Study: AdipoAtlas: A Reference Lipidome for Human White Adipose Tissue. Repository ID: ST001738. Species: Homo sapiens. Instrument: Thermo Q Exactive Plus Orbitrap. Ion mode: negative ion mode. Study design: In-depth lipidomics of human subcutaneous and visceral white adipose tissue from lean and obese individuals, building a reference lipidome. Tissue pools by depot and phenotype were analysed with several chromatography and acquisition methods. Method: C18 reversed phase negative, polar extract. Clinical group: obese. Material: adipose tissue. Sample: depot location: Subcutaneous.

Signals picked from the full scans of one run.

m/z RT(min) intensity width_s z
322.904 14.30 1.9e5 114 -
366.875 14.30 3.7e4 70 -
384.935 14.31 8.4e5 228 -
508.876 14.31 2.2e5 140 -
216.937 14.31 7.0e4 12 -
332.922 14.32 8.7e4 352 -
588.898 14.34 2.9e5 100 -
390.892 14.34 1.3e5 107 -
598.855 14.35 8.2e4 98 -
625.365 14.35 4.4e4 13 -
115.921 14.36 5.4e5 37 -
526.426 14.36 6.1e4 5 -
780.826 14.36 5.3e4 68 -
254.917 14.37 2.7e5 563 -
526.467 14.37 5.3e4 7 -
776.814 14.37 4.2e4 22 -
596.411 14.38 5.8e4 12 -
317.951 14.39 9.7e4 233 -
526.867 14.40 7.2e4 84 -
216.937 14.40 6.2e4 7 -
234.912 14.40 6.1e4 105 -
544.441 14.41 2.6e5 12 1
480.442 14.41 1.9e5 11 1
552.444 14.41 1.8e5 11 1
594.435 14.41 1.4e5 11 -
521.914 14.41 5.6e4 94 -
551.448 14.41 4.5e4 12 -
651.871 14.41 4.2e4 14 -
543.438 14.45 7.8e5 13 -
582.881 14.45 3.9e5 105 -
640.425 14.45 1.6e5 12 1
724.873 14.45 8.1e4 61 -
356.924 14.45 7.7e4 136 -
786.843 14.45 7.5e4 75 -
854.830 14.45 4.5e4 60 -
634.891 14.45 4.5e4 79 -
520.910 14.46 4.3e5 107 -
650.868 14.46 2.3e5 98 -
656.885 14.46 1.4e5 76 -
718.856 14.46 1.3e5 89 -
644.851 14.46 1.2e5 96 -
400.909 14.46 9.0e4 107 -
492.899 14.46 8.7e4 99 -
712.839 14.46 8.0e4 92 -
526.427 14.46 7.5e4 4 -
604.872 14.46 7.3e4 98 -
595.439 14.46 4.9e4 11 -
615.336 14.46 4.3e4 16 -
566.903 14.46 8.6e4 96 -
520.423 14.46 5.6e4 11 -
672.859 14.46 4.4e4 24 -
634.822 14.47 3.9e4 5 -
734.829 14.49 4.0e4 24 -
536.884 14.50 9.2e4 101 -
666.842 14.50 5.6e4 92 -
792.860 14.50 4.9e4 18 -
526.472 14.50 4.6e4 11 -
134.866 14.51 6.0e5 5 -
216.937 14.55 5.2e4 2 -
239.060 14.56 3.8e4 10 -
1207.766 14.57 4.3e4 7 -
310.931 14.58 8.1e5 36 -
552.463 14.58 2.1e5 10 1
216.937 14.58 5.5e4 8 -
542.435 14.59 5.9e4 10 -
721.541 14.61 1.7e5 16 -
160.976 14.61 1.1e5 654 -
693.471 14.61 5.7e4 17 -
787.522 14.63 3.1e5 15 -
923.497 14.63 1.0e5 15 -
659.510 14.63 4.8e4 16 1
777.493 14.63 3.9e4 13 -
160.976 14.65 1.1e5 8 -
855.509 14.65 1.7e5 15 1
991.484 14.65 5.5e4 13 1
709.506 14.65 4.5e4 13 1
924.500 14.65 4.2e4 14 -
985.467 14.65 3.7e4 11 1
788.525 14.66 1.3e5 15 1
216.937 14.81 4.2e4 2 -
654.519 14.85 8.8e4 9 1
881.525 14.86 2.5e5 15 1
803.509 14.86 6.0e4 15 -
722.498 14.86 5.5e4 15 1
1011.483 14.86 4.2e4 15 1
871.497 14.86 4.0e4 15 1
1018.503 14.86 3.8e4 16 -
949.512 14.87 1.2e5 18 1
735.521 14.87 6.8e4 13 1
813.538 14.88 4.9e5 16 1
653.515 14.88 2.2e5 9 -
875.508 14.88 5.4e4 15 1
1085.487 14.88 4.9e4 13 -
943.495 14.91 4.6e4 16 -
1017.500 14.92 8.0e4 15 -
795.518 14.92 6.0e4 13 1
685.526 14.94 6.1e4 14 -
553.464 14.96 1.0e5 12 -
528.441 14.97 9.7e4 6 -
598.427 14.97 5.9e4 13 -
627.380 14.97 4.4e4 14 -
596.451 14.99 2.3e5 12 1
520.441 14.99 1.7e5 11 -
748.513 14.99 1.6e5 19 1
643.444 14.99 7.3e4 10 -
545.453 15.00 8.1e5 14 -
555.463 15.00 1.4e5 11 -
132.118 15.00 4.2e4 11 -
216.937 15.01 4.8e4 2 -
546.457 15.03 2.7e5 15 -
482.457 15.03 2.1e5 11 1
528.484 15.03 1.0e5 9 -
554.459 15.03 3.5e5 12 -
642.441 15.03 1.7e5 13 -
531.472 15.03 1.6e5 11 -
136.862 15.05 2.4e5 188 -
547.460 15.05 5.2e4 12 -
637.520 15.08 5.3e4 10 -
528.485 15.09 7.9e4 5 -
798.529 15.09 7.7e4 10 1
216.937 15.09 4.1e4 5 -
857.519 15.14 6.9e4 9 1
874.560 15.14 5.8e4 15 1
572.489 15.15 7.2e4 20 1
771.518 15.18 2.0e5 12 1
310.931 15.19 7.8e5 3 -
158.978 15.19 7.3e5 83 -
883.534 15.19 8.3e4 9 1
786.843 15.19 4.5e4 40 -
577.333 15.19 3.9e4 10 -
540.463 15.22 5.3e4 10 1
419.353 15.23 1.4e5 10 1
160.976 15.23 1.1e5 49 -
216.937 15.23 5.3e4 9 -
588.837 15.23 4.8e4 33 -
640.839 15.25 5.1e4 48 -
364.938 15.26 7.1e4 63 -
842.517 15.26 5.6e4 22 1
721.551 15.28 6.2e4 19 1
216.937 15.28 5.4e4 4 -
724.873 15.28 4.2e4 48 -
774.529 15.29 3.1e5 24 1
146.966 15.29 9.8e4 33 -
646.857 15.30 4.4e4 46 -
310.931 15.31 7.4e5 9 -
234.761 15.32 5.2e4 23 -
598.505 15.43 4.1e4 11 1
918.548 15.45 4.4e4 21 -
733.550 15.46 1.1e6 14 1
850.560 15.46 1.9e5 21 1
869.523 15.46 1.0e5 11 -
802.539 15.46 7.4e4 11 1
707.487 15.46 6.6e4 16 1
762.508 15.46 5.3e4 21 -
310.931 15.47 6.7e5 16 -
735.557 15.48 1.1e5 12 -
937.511 15.48 5.6e4 12 -
870.527 15.48 4.9e4 13 -
801.536 15.49 1.1e5 15 -
1173.761 15.57 1.6e5 9 1
216.937 15.60 5.4e4 33 -
160.976 15.65 1.1e5 3 -
135.011 15.67 4.6e4 57 -
824.545 15.68 7.6e5 13 1
892.532 15.68 1.5e5 12 1
538.484 15.68 9.9e4 10 1
828.567 15.68 4.1e4 26 1
960.519 15.72 8.0e4 11 1
780.518 15.72 7.8e4 11 -
1028.507 15.72 4.3e4 14 -
759.566 15.72 4.1e4 16 -
167.837 15.72 3.8e4 43 -
1175.776 15.75 2.1e5 10 -
763.560 15.75 4.7e4 14 -
1176.780 15.78 1.7e5 10 1
827.565 15.80 1.2e5 20 -
310.931 15.82 7.3e5 7 -
826.561 15.82 2.5e5 22 -
762.529 15.82 8.2e4 16 1
809.554 15.82 5.9e4 13 1
736.492 15.82 5.0e4 10 -
265.875 15.82 4.1e4 65 -
206.973 15.83 4.3e5 101 1
204.017 15.83 6.3e4 9 -
138.860 15.84 1.8e5 448 -
105.017 15.84 1.0e5 25 -
205.014 15.84 8.1e4 11 -
104.021 15.84 4.9e4 15 -
133.012 15.84 4.2e4 13 -
335.896 15.84 3.7e4 35 -
936.520 15.85 5.5e4 19 -
812.545 15.86 5.0e4 11 -
876.576 15.86 4.1e4 10 1
518.390 15.86 7.0e4 8 -
591.348 15.86 5.1e4 11 1
519.386 15.87 2.1e5 9 1
625.449 15.88 4.4e4 10 1
136.863 15.90 8.9e5 184 -
894.548 15.90 5.1e4 19 -
115.921 15.91 7.0e5 34 -
800.545 15.91 5.3e5 17 1
586.505 15.91 1.2e5 13 1
868.532 15.91 9.6e4 19 1
263.877 15.91 6.9e4 124 -
1068.668 15.91 5.1e4 11 -
115.021 15.91 4.6e4 44 -
576.477 15.91 4.2e4 7 -
100.905 15.92 2.3e5 514 -
256.955 15.92 1.1e5 55 -
172.958 15.92 1.0e5 7 -
116.921 15.92 1.0e5 32 -
809.537 15.98 1.4e5 12 -
944.508 15.98 7.4e4 11 -
876.521 16.02 1.4e5 11 -
622.466 16.03 6.0e4 8 1
170.833 16.03 4.4e4 13 -
1012.495 16.03 4.3e4 11 -
165.979 16.04 1.4e5 24 -
158.975 16.06 1.1e6 9 -
572.473 16.06 9.5e4 9 -
402.885 16.06 7.1e4 71 -
156.981 16.06 6.1e4 31 -
190.890 16.06 4.9e4 3 -
310.931 16.07 8.7e5 9 -
180.973 16.07 7.5e5 351 1
544.450 16.07 5.8e5 10 1
100.933 16.07 5.6e5 23 -
294.953 16.07 4.0e5 224 -
808.534 16.07 3.0e5 12 -
186.929 16.07 2.2e5 69 -
157.012 16.07 1.7e5 21 -
136.872 16.07 1.1e5 7 -
134.875 16.07 9.9e4 6 -
293.176 16.07 9.4e4 45 1
146.901 16.07 7.5e4 9 -
296.951 16.07 7.3e4 8 -
189.008 16.07 5.1e4 36 -
136.910 16.07 4.1e4 5 -
445.368 16.07 4.0e4 6 -
226.966 16.08 1.1e6 10 1
739.538 16.08 1.7e5 21 -
159.975 16.08 1.3e5 31 -
789.548 16.08 8.8e4 7 -
663.536 16.08 6.5e4 6 1
188.894 16.08 5.7e4 7 -
789.489 16.08 4.3e4 8 -
124.991 16.08 4.1e4 11 -
178.949 16.09 1.0e5 762 -
144.904 16.09 7.3e4 8 -
265.148 16.09 7.1e4 10 -
333.898 16.10 8.4e4 27 -
810.528 16.10 4.8e4 7 -
190.891 16.10 4.6e4 2 -
200.919 16.10 4.3e4 12 -
311.169 16.10 4.1e4 7 -
227.967 16.11 1.5e5 10 -
130.983 16.11 1.2e5 11 1
154.933 16.11 8.0e4 10 -
156.929 16.11 5.4e4 10 -
175.959 16.12 1.4e5 794 -
101.934 16.12 7.2e4 32 -
172.023 16.12 4.3e4 13 -
325.184 16.12 4.1e4 7 -
597.485 16.12 4.3e5 10 1
514.275 16.12 1.2e5 15 -
784.550 16.12 1.0e5 8 1
198.922 16.12 7.3e4 9 -
545.346 16.12 5.0e4 4 -
192.929 16.12 4.9e4 11 -
1019.515 16.12 4.0e4 7 1
570.466 16.13 9.9e5 10 1
721.502 16.13 3.7e5 12 1
139.007 16.13 3.4e5 18 -
747.520 16.13 3.2e5 9 1
531.349 16.13 3.1e5 9 1
788.523 16.13 2.2e5 9 1
760.558 16.13 2.1e5 13 1
547.322 16.13 1.5e5 16 -
249.978 16.13 1.5e5 20 -
114.989 16.13 1.1e5 12 -
814.539 16.13 9.1e4 9 -
802.538 16.13 8.8e4 8 1
782.534 16.13 8.5e4 10 1
530.353 16.13 7.6e4 8 -
777.527 16.13 6.9e4 15 1
876.576 16.13 6.2e4 13 1
841.520 16.13 6.1e4 9 1
836.544 16.13 5.9e4 8 1
707.487 16.13 4.7e4 11 -
756.518 16.13 4.6e4 13 -
746.542 16.13 4.1e4 13 -
662.477 16.13 4.0e4 6 -
840.531 16.13 3.8e4 9 -
738.540 16.14 1.8e5 14 -
157.012 16.14 1.5e5 11 -
117.000 16.14 1.2e5 10 -
974.603 16.14 4.1e4 9 1
202.918 16.14 4.1e4 10 -
127.040 16.14 4.0e4 2 -
190.928 16.15 1.2e5 10 -
146.938 16.15 1.2e5 11 -
102.949 16.15 4.9e4 10 -
534.487 16.16 1.3e5 10 -
110.943 16.16 6.3e4 11 -
597.304 16.16 6.3e4 12 -
548.325 16.16 6.1e4 15 -
515.278 16.16 4.0e4 15 -
606.491 16.17 7.0e4 10 -
158.928 16.17 4.1e4 9 -
451.291 16.18 1.3e5 18 -
152.925 16.18 1.2e5 19 -
154.923 16.18 5.7e4 15 -
254.990 16.18 4.4e4 14 -
580.475 16.18 4.4e4 10 -
209.095 16.18 4.4e4 17 -
575.356 16.19 4.4e4 9 -
158.975 16.20 8.6e5 4 -
850.560 16.20 6.7e5 14 -
108.935 16.20 3.0e5 124 -
906.616 16.20 2.3e5 10 1
852.566 16.20 9.6e4 13 -
128.035 16.20 9.0e4 16 -
434.322 16.20 8.6e4 10 -
584.489 16.20 6.6e4 10 -
528.463 16.20 6.3e4 3 -
694.472 16.20 5.1e4 13 1
752.525 16.20 4.6e4 8 1
807.538 16.20 4.5e4 10 -
147.066 16.20 3.9e4 17 -
737.537 16.21 4.0e5 15 -
786.529 16.23 4.4e4 9 -
831.527 16.23 3.9e4 15 1
178.978 16.24 2.5e5 3 -
100.905 16.24 2.2e5 2 -
110.934 16.24 1.3e5 363 -
776.523 16.24 1.3e5 16 -
806.534 16.24 1.0e5 10 -
751.562 16.24 8.1e4 9 1
535.491 16.24 5.1e4 10 -
808.550 16.24 4.3e5 16 -
851.563 16.24 3.7e5 14 -
750.508 16.24 2.2e5 9 1
788.553 16.24 2.1e5 11 1
648.482 16.24 1.4e5 11 1
1450.132 16.24 1.3e5 12 -
714.508 16.24 6.6e4 8 1
918.548 16.24 6.6e4 16 -
810.555 16.24 5.6e4 12 -
861.546 16.24 4.8e4 18 -
1452.138 16.24 4.8e4 11 1
624.520 16.24 4.3e4 11 1
767.533 16.24 4.1e4 8 -
519.366 16.26 6.0e4 8 1
790.539 16.27 5.6e5 12 1
178.978 16.27 2.6e5 3 -
809.553 16.27 2.1e5 15 -
100.904 16.27 1.8e5 2 -
1451.135 16.27 1.2e5 11 -
102.902 16.27 1.1e5 316 -
818.534 16.27 6.1e4 8 1
606.510 16.27 5.9e4 8 1
747.601 16.27 5.3e4 5 1
687.541 16.28 2.2e5 17 -
799.527 16.28 7.7e4 16 -
876.537 16.28 4.5e4 10 -
919.551 16.30 3.7e4 16 -
184.007 16.31 1.8e5 35 -
134.865 16.31 1.1e6 11 -
100.905 16.31 2.4e5 12 -
877.523 16.31 9.5e4 15 1
772.609 16.31 4.1e4 11 1
883.540 16.32 3.3e5 13 1
178.978 16.32 3.0e5 5 -
688.545 16.32 9.1e4 17 -
834.565 16.32 8.3e4 20 -
832.511 16.32 6.6e4 12 1
850.625 16.33 2.2e5 12 -
805.524 16.33 6.8e4 14 -
952.531 16.33 5.3e4 9 -
157.012 16.34 1.2e5 19 -
951.528 16.37 1.0e5 12 -
781.631 16.37 6.6e4 14 -
945.510 16.37 6.0e4 11 -
835.569 16.37 4.4e4 16 -
818.516 16.38 9.8e4 12 1
851.628 16.38 9.5e4 12 1
918.612 16.38 6.8e4 9 1
763.511 16.38 4.8e4 10 -
134.865 16.39 8.9e5 7 -
762.508 16.43 9.7e4 12 -
750.529 16.44 9.5e5 14 1
178.978 16.44 3.0e5 6 -
263.877 16.44 5.3e4 23 -
160.976 16.45 6.5e4 6 -
841.568 16.46 8.1e4 16 1
844.532 16.47 4.3e5 16 1
720.497 16.47 3.5e5 11 1
746.513 16.48 1.5e5 12 -
115.021 16.48 6.8e4 8 -
134.865 16.49 7.4e5 16 -
